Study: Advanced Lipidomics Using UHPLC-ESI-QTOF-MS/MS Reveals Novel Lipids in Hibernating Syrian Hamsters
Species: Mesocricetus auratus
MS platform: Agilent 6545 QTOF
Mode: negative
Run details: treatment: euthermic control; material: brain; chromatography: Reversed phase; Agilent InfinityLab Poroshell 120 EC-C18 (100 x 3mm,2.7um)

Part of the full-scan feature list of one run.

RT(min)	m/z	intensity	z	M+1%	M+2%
7.74	1168.585	1.1e3	1	64	-
7.74	813.544	9.7e2	-	-	-
7.74	882.459	9.6e2	-	-	-
7.74	777.467	1.3e3	1	46	-
7.75	1086.583	3.0e3	1	56	22
7.75	689.494	2.0e3	-	-	-
7.75	725.575	9.9e2	-	-	-
7.76	620.524	5.8e3	1	43	-
7.76	661.480	3.6e3	1	39	10
7.77	746.512	2.0e3	1	65	-
7.78	881.452	1.3e3	-	-	-
7.79	131.034	1.2e3	-	-	-
7.79	958.589	2.1e3	1	55	25
7.79	754.538	1.2e3	-	-	-
7.80	614.536	1.8e3	1	55	-
7.80	411.277	9.6e2	-	-	-
7.81	896.519	1.2e3	-	-	-
7.82	952.528	3.3e3	-	-	-
7.82	799.566	1.3e3	-	-	-
7.82	719.545	1.1e3	-	-	-
7.84	870.525	7.7e3	1	56	-
7.84	1034.531	1.5e3	1	59	-
7.84	845.593	1.1e3	1	49	-
7.84	953.531	1.8e3	-	-	-
7.85	763.595	2.1e3	-	-	-
7.86	382.376	2.4e3	-	-	-
7.86	798.564	2.1e3	-	-	-
7.86	844.583	1.4e3	-	-	-
7.87	887.564	2.9e3	1	55	22
7.88	778.539	1.5e3	1	63	-
7.89	583.513	1.2e3	-	-	-
7.91	948.593	4.1e3	1	65	-
7.92	582.509	3.6e3	-	-	-
7.92	822.565	1.9e3	1	61	19
7.93	171.065	1.8e3	-	-	-
7.93	1030.595	1.6e3	1	66	-
7.93	911.564	1.1e3	-	-	-
7.93	1112.598	9.8e2	-	-	-
7.94	868.596	2.8e3	-	-	-
7.94	802.538	2.7e3	-	-	-
7.94	814.540	1.1e3	1	45	-
7.95	981.583	2.5e3	1	38	-
7.95	819.582	1.2e3	-	-	-
7.95	857.453	1.0e3	-	-	-
7.95	904.517	9.8e2	-	-	-
7.96	1062.583	1.6e3	1	54	-
7.96	1066.519	1.3e3	1	56	34
7.96	638.265	1.3e3	-	-	-
7.97	714.507	8.4e3	1	49	13
7.97	792.553	3.8e3	1	43	-
7.97	780.554	2.4e3	-	-	-
7.97	846.504	2.0e3	1	44	18
7.97	803.541	1.4e3	-	-	-
7.98	902.513	6.5e3	1	51	-
7.98	823.492	1.1e3	1	67	-
7.99	984.516	2.6e3	1	47	-
7.99	339.325	1.9e3	-	-	-
7.99	781.557	1.1e3	-	-	-
8.01	736.547	1.1e3	1	42	-
8.02	804.553	3.4e3	1	63	22
8.02	760.592	1.5e3	1	55	-
8.04	775.597	2.7e3	1	47	16
8.04	728.522	2.4e3	-	-	-
8.06	870.599	1.5e3	-	-	-
8.06	729.526	1.1e3	-	-	-
8.07	916.580	1.8e3	1	65	28
8.07	958.588	1.1e3	1	56	-
8.09	984.604	1.2e3	-	-	-
8.09	429.013	9.9e2	-	-	-
8.09	667.514	1.4e3	1	49	-
8.10	778.559	7.5e3	1	51	-
8.12	702.542	1.7e3	1	48	-
8.13	381.373	8.5e3	-	-	-
8.14	116.928	2.4e3	-	-	-
8.14	942.585	1.5e3	-	-	-
8.14	132.923	1.1e3	-	-	-
8.16	180.975	1.1e3	-	-	-
8.17	818.570	5.5e3	1	52	-
8.17	928.528	4.7e3	-	-	-
8.17	713.510	1.6e3	-	-	-
8.17	664.281	1.2e3	1	44	-
8.18	842.590	5.1e3	1	49	17
8.18	862.502	9.5e2	-	-	-
8.19	1092.534	1.3e3	-	-	-
8.19	742.538	3.1e3	1	46	19
8.19	872.521	1.4e3	1	54	-
8.20	1010.531	2.7e3	1	44	-
8.21	929.532	2.5e3	1	46	-
8.21	903.548	9.9e2	1	65	-
8.22	737.508	2.0e3	-	-	-
8.22	519.283	1.2e3	-	-	-
8.22	820.575	1.2e3	-	-	-
8.22	757.539	1.1e3	-	-	-
8.23	761.540	4.8e3	1	45	-
8.23	168.971	3.7e3	-	-	-
8.24	439.378	1.0e3	-	-	-
8.24	754.538	7.5e3	-	-	-
8.25	756.544	1.5e3	-	-	-
8.26	521.274	1.5e3	-	-	-
8.26	653.493	1.1e3	-	-	-
8.26	471.280	1.0e3	-	-	-
8.27	102.964	1.3e3	-	-	-
8.28	772.592	1.1e3	-	-	-
8.29	755.542	3.3e3	-	-	-
8.29	611.499	1.4e3	1	43	-
8.29	146.968	1.1e3	-	-	-
8.29	608.525	4.5e3	1	40	-
8.29	225.160	3.8e3	-	-	-
8.29	997.012	1.4e3	-	-	-
8.29	747.498	9.8e2	-	-	-
8.30	387.025	2.5e3	-	-	-
8.30	305.022	1.9e3	-	-	-
8.31	511.016	2.0e3	-	-	-
8.32	147.004	1.5e3	-	-	-
8.33	469.026	1.6e3	-	-	-
8.34	285.181	2.3e3	-	-	-
8.34	887.568	4.7e3	1	50	21
8.34	347.010	2.4e3	1	14	-
8.34	149.978	1.9e3	-	-	-
8.34	593.019	1.4e3	-	-	-
8.35	847.559	2.0e3	-	-	-
8.35	517.297	1.3e3	-	-	-
8.35	143.991	1.0e3	-	-	-
8.36	481.425	2.8e3	1	37	-
8.36	796.510	1.7e3	-	-	-
8.36	968.583	1.4e3	-	-	-
8.36	855.593	1.1e3	-	-	-
8.37	774.528	4.5e3	-	-	-
8.37	167.975	1.2e3	-	-	-
8.39	969.579	9.6e2	-	-	-
8.40	183.004	1.1e3	-	-	-
8.41	740.522	5.6e3	-	-	-
8.41	788.524	3.2e3	1	49	-
8.41	476.408	1.2e3	-	-	-
8.42	913.579	2.7e3	1	52	20
8.43	223.019	1.3e3	-	-	-
8.44	822.528	1.3e3	-	-	-
8.44	719.546	1.0e3	1	54	-
8.44	812.544	2.9e3	-	-	-
8.44	741.526	2.6e3	-	-	-
8.45	860.591	6.1e3	1	56	21
8.46	792.553	7.4e3	1	48	18
8.46	846.600	5.3e3	1	58	22
8.47	843.593	2.1e3	-	-	-
8.47	682.291	1.6e3	-	-	-
8.48	831.496	2.0e3	-	-	-
8.49	600.288	1.4e3	-	-	-
8.49	904.611	1.2e3	-	-	-
8.49	1074.523	2.2e3	1	65	-
8.49	832.585	1.5e3	-	-	-
8.49	540.267	1.4e3	1	42	-
8.49	1494.030	1.3e3	1	78	44
8.49	1516.011	1.1e3	1	90	-
8.50	842.590	4.4e3	-	-	-
8.50	622.270	2.1e3	-	-	-
8.50	968.606	1.3e3	1	54	-
8.50	312.171	1.3e3	-	-	-
8.50	868.506	1.3e3	1	52	-
8.50	756.553	1.2e3	1	62	-
8.51	992.520	3.8e3	1	63	24
8.51	796.549	3.5e3	1	57	17
8.51	867.593	2.8e3	-	-	-
8.51	319.230	1.8e3	-	-	-
8.51	912.523	1.7e3	-	-	-
8.51	936.513	1.3e3	1	51	-
8.51	704.273	1.2e3	-	-	-
8.51	804.471	1.2e3	1	51	62
8.51	926.506	9.6e2	1	60	-
8.52	790.532	3.5e3	1	54	-
8.52	395.313	2.4e3	-	-	-
8.52	940.528	2.4e3	-	-	-
8.52	813.548	2.2e3	1	43	-
8.52	763.512	1.4e3	-	-	-
8.52	844.490	1.2e3	-	-	-
8.52	841.529	1.0e3	1	62	-
8.53	858.525	4.9e3	-	-	-
8.53	855.513	1.5e3	-	-	-
8.53	518.290	1.2e3	-	-	-
8.54	787.556	6.0e3	1	50	17
8.54	948.593	1.3e3	1	57	-
8.54	451.328	1.2e3	-	-	-
8.54	736.543	1.0e3	-	-	-
8.54	868.597	9.7e2	-	-	-
8.54	866.590	5.2e3	-	-	-
8.54	820.549	1.0e3	-	-	-
8.55	776.523	6.6e3	1	50	-
8.55	941.531	1.1e3	-	-	-
8.56	171.102	1.4e3	-	-	-
8.56	699.492	9.7e2	-	-	-
8.57	859.528	2.6e3	-	-	-
8.57	101.967	1.8e3	-	-	-
8.57	1022.531	1.1e3	-	-	-
8.57	848.565	1.1e3	-	-	-
8.58	735.541	1.6e3	-	-	-
8.60	776.579	1.3e3	-	-	-
8.60	1028.573	9.9e2	-	-	-
8.61	443.258	1.2e3	-	-	-
8.62	945.567	3.1e3	1	53	20
8.62	715.972	1.5e3	-	-	-
8.63	1027.570	1.7e3	-	-	-
8.63	171.138	9.7e2	-	-	-
8.65	855.592	1.2e3	-	-	-
8.66	856.530	1.4e3	-	-	-
8.68	854.589	2.2e3	-	-	-
8.68	648.286	1.2e3	-	-	-
8.68	156.942	1.1e3	-	-	-
8.68	857.512	9.8e2	-	-	-
8.68	892.606	3.0e3	1	36	-
8.69	672.496	2.1e3	1	59	-
8.69	176.948	1.0e3	-	-	-
8.70	937.537	2.3e3	-	-	-
8.70	1018.536	1.9e3	1	52	-
8.70	880.525	1.3e3	-	-	-
8.71	996.009	5.2e3	-	-	-
8.71	889.582	1.7e3	-	-	-
8.72	1100.539	1.1e3	-	-	-
8.73	782.567	6.4e3	1	40	13
8.73	936.533	3.8e3	-	-	-
8.73	870.644	1.7e3	-	-	-
8.73	816.550	1.0e3	-	-	-
8.73	966.610	4.7e3	-	-	-
8.73	101.933	2.5e3	-	-	-
8.73	1516.117	1.9e3	1	99	57
8.73	862.516	1.8e3	-	-	-
8.73	823.516	1.3e3	-	-	-
8.73	681.530	1.2e3	-	-	-
8.73	784.544	1.1e3	-	-	-
8.73	1048.612	9.9e2	-	-	-
8.74	788.586	8.1e3	1	51	17
8.74	874.534	6.7e3	1	56	-
8.74	842.612	2.5e3	-	-	-
8.74	824.508	2.3e3	1	44	-
8.74	1020.774	2.3e3	1	66	30
8.74	1034.790	2.2e3	1	65	26
8.74	1048.805	1.6e3	1	62	34
8.74	1054.759	1.4e3	1	73	-
8.74	839.581	1.3e3	-	-	-
8.74	874.623	1.0e3	1	54	-
8.75	827.601	8.4e3	-	-	-
8.75	468.281	4.5e3	-	-	-
8.75	813.570	2.4e3	1	54	26
8.75	740.522	2.3e3	-	-	-
8.75	787.586	2.0e3	-	-	-
8.75	989.594	1.8e3	1	34	-
8.75	826.547	1.6e3	1	65	-
8.75	1070.594	1.3e3	-	-	-
8.75	1112.583	1.0e3	1	61	-
8.75	900.576	9.8e2	-	-	-
8.76	903.568	6.1e3	1	46	12
8.76	824.585	4.3e3	1	52	-
8.76	906.590	2.7e3	1	55	24
8.76	768.579	2.3e3	-	-	-
8.76	119.923	2.0e3	-	-	-
8.76	1068.774	1.5e3	1	77	39
8.76	187.096	1.3e3	-	-	-
8.77	822.511	2.6e3	-	-	-
8.77	967.613	2.6e3	-	-	-
8.77	1082.788	1.2e3	1	64	31
8.77	871.646	1.0e3	-	-	-
8.78	988.592	3.4e3	-	-	-
8.78	804.546	1.1e3	-	-	-
8.78	876.536	1.4e3	-	-	-
8.78	173.081	1.1e3	-	-	-
8.79	941.003	4.6e3	-	-	-
8.79	846.525	3.6e3	1	56	25
8.79	928.528	1.4e3	1	69	33
8.79	888.610	1.4e3	-	-	-
8.79	741.526	1.1e3	-	-	-
8.80	904.617	3.9e3	1	49	-
8.82	470.278	2.7e3	-	-	-
8.83	889.611	1.1e3	-	-	-
8.83	830.528	2.9e3	1	54	20
8.84	115.920	1.7e3	-	-	-
8.86	661.534	1.2e3	-	-	-
8.86	912.530	1.1e3	-	-	-
8.88	668.455	2.0e3	1	65	26
8.89	621.523	4.3e3	-	-	-
8.89	616.430	1.7e3	1	42	98
8.89	600.288	1.0e3	-	-	-
8.90	820.775	2.9e3	1	53	19
8.90	968.521	2.8e3	1	53	22
8.90	696.486	2.6e3	1	65	-
8.90	1050.524	1.5e3	1	64	-
8.90	622.271	1.4e3	1	40	-
8.90	130.943	1.4e3	-	-	-
8.90	848.679	1.3e3	1	57	-
8.90	842.726	1.2e3	-	-	-
8.90	564.496	1.0e3	1	48	-
8.91	886.518	5.9e3	1	51	16
8.91	158.975	2.5e3	1	16	-
8.91	725.522	2.1e3	-	-	-
8.91	582.508	1.5e3	1	39	34
8.91	807.496	1.2e3	-	-	-
8.91	540.268	1.0e3	-	-	-
8.91	876.711	9.6e2	-	-	-
8.92	814.695	2.0e3	1	48	24
8.92	792.744	2.0e3	1	70	-
8.92	780.515	1.2e3	1	50	-
8.92	556.510	1.0e3	-	-	-
8.93	828.711	1.7e3	1	51	23
8.93	728.522	1.4e3	-	-	-
8.93	862.695	1.4e3	1	60	-
8.93	719.544	1.0e3	-	-	-
8.94	861.544	1.9e3	-	-	-
8.94	602.511	1.8e3	-	-	-
8.94	826.594	1.7e3	-	-	-
8.94	831.594	1.4e3	-	-	-
8.94	942.543	1.4e3	1	61	-
8.96	700.516	1.2e3	-	-	-
8.96	777.556	1.0e3	-	-	-
8.97	752.522	5.6e3	1	46	15
8.97	860.541	3.6e3	-	-	-
8.97	1117.623	1.8e3	1	65	-
8.97	897.609	1.7e3	1	50	-
8.97	1453.109	1.5e3	1	80	43
8.97	812.592	1.2e3	-	-	-
8.97	832.588	9.9e2	1	44	-
8.97	1260.023	9.5e2	1	118	-
8.98	1035.620	4.8e3	1	54	19
8.98	889.580	1.2e3	-	-	-
8.98	848.584	1.1e3	-	-	-
8.98	979.611	1.1e3	-	-	-
8.98	814.602	2.4e3	-	-	-
8.98	726.506	1.7e3	-	-	-
8.98	975.599	1.3e3	-	-	-
8.98	827.567	1.1e3	-	-	-
8.99	775.548	7.7e3	1	46	-
8.99	893.597	2.9e3	1	50	26
8.99	810.563	2.7e3	-	-	-
8.99	765.567	2.5e3	1	64	-
8.99	811.585	2.3e3	-	-	-
8.99	890.599	2.1e3	1	63	-
8.99	624.504	1.9e3	-	-	-
8.99	842.591	1.5e3	-	-	-
8.99	644.501	1.4e3	1	45	-
9.00	815.606	6.3e3	1	46	13
9.00	1520.208	1.8e3	1	102	55
9.00	640.554	1.1e3	1	42	-
9.01	715.575	1.4e3	-	-	-
9.02	791.544	3.7e3	-	-	-
9.02	813.574	1.3e3	-	-	-
9.03	766.539	2.6e3	-	-	-
9.03	843.591	1.1e3	1	43	-
9.03	767.554	1.2e3	-	-	-
9.04	774.543	4.8e3	-	-	-
9.04	1605.175	1.6e3	1	97	71
9.06	1523.172	4.4e3	1	87	42
9.06	154.947	1.0e3	-	-	-
9.07	767.545	1.2e3	-	-	-
9.08	790.546	8.4e3	-	-	-
9.08	729.468	2.1e3	-	-	-
9.09	1526.136	6.6e3	1	92	44
9.09	818.571	5.9e3	-	-	-
9.09	718.538	1.5e3	-	-	-
9.09	817.573	1.5e3	-	-	-
9.10	890.557	9.5e2	1	52	-
9.11	1608.138	2.5e3	1	96	51
9.11	768.532	2.3e3	1	57	-
9.13	168.971	4.4e3	-	-	-
9.14	1523.108	1.5e3	1	57	28
9.14	906.632	9.6e2	-	-	-
9.15	770.531	1.2e3	-	-	-
9.15	1545.089	1.0e3	-	-	-
9.16	896.559	1.5e3	1	59	-
9.17	1482.087	2.4e3	1	93	42
9.17	1522.103	1.6e3	-	-	-
9.17	1120.586	1.2e3	-	-	-
9.17	833.453	9.6e2	-	-	-
9.18	994.537	1.2e3	1	50	35
9.18	868.607	5.1e3	1	55	-
9.18	912.533	2.7e3	1	61	-
9.18	687.543	2.1e3	1	52	-
9.18	856.536	1.7e3	1	51	-
9.18	1544.085	1.3e3	-	-	-
9.18	950.610	1.2e3	1	56	-
9.18	974.533	1.0e3	1	74	-
9.19	768.599	5.6e3	1	55	16
9.19	831.534	5.1e3	1	44	-
9.19	1038.584	3.7e3	1	49	20
9.19	850.534	1.4e3	1	39	-
9.19	831.593	1.2e3	-	-	-
9.19	110.007	1.1e3	-	-	-
9.20	111.004	1.9e3	-	-	-
9.20	804.574	1.4e3	-	-	-
9.21	888.622	3.8e3	1	53	-
9.21	840.607	3.7e3	1	55	-
9.21	892.529	3.4e3	1	46	16
9.21	152.991	1.7e3	-	-	-
9.21	786.564	1.5e3	-	-	-
9.21	828.619	1.4e3	1	69	-
9.22	760.527	2.4e3	1	51	-
9.23	395.389	7.3e3	1	40	-
9.24	628.550	1.8e3	1	49	-
9.24	1552.150	1.7e3	1	91	43
9.24	865.613	1.1e3	-	-	-
9.25	1549.123	1.1e3	-	-	-
9.26	1476.122	1.1e3	1	105	54
9.27	840.582	4.5e3	1	49	-
9.27	864.610	1.7e3	-	-	-
9.27	1056.612	1.3e3	1	50	-
